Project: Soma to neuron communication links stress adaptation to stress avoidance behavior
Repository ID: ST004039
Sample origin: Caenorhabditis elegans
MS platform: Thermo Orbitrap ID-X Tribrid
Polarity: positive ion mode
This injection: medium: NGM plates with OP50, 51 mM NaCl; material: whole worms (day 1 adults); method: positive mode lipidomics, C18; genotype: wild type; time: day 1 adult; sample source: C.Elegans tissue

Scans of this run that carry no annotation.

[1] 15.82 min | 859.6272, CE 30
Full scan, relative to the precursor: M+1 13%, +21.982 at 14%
103.0747 50
184.0729 999
449.7644 55
802.6392 74

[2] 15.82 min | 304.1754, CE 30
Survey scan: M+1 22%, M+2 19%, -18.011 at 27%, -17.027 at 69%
85.6144 999
227.0980 986

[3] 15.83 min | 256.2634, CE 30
54.7992 262
160.0904 233
256.2635 999

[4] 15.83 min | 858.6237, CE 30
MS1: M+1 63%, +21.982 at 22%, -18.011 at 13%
95.0855 758
109.1010 871
123.1164 563
163.1478 519
184.0732 592
320.9005 368
332.2736 397
443.4884 457
631.5571 539
674.0316 373
858.6188 999

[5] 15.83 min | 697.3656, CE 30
165.4517 974
234.6290 999
280.1972 869
323.1767 999

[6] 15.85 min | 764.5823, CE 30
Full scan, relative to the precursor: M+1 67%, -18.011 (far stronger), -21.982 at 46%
102.1278 504
184.0726 999
185.0774 263
185.1171 129
232.8813 149
392.0918 126
409.4748 151
445.3327 224

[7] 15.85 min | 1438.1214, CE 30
547.3686 176
551.5387 890
552.5429 471
605.5493 999
606.5533 770

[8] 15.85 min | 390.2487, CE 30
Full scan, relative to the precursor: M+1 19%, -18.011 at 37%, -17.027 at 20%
51.9290 69
108.8501 72
149.0231 999
224.2034 64

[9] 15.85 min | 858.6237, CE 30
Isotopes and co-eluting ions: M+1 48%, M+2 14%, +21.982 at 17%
123.1165 243
184.0730 999
258.7213 228
365.4225 202
413.1566 238
723.2782 234
746.7078 276

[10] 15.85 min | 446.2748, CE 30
57.8906 865
58.9667 881
66.0189 912
66.9752 849
91.9820 868
131.1606 897
169.1920 999
200.8493 874
253.1416 884
277.1470 856
303.9972 857
319.6969 896
329.9623 848
412.7967 978

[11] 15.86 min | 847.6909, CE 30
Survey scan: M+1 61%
102.1276 999
184.0741 422
485.9848 125
605.5507 363

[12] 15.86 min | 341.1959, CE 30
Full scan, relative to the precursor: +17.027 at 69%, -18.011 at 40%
64.0178 999
108.9394 880
180.8278 843
221.9604 937
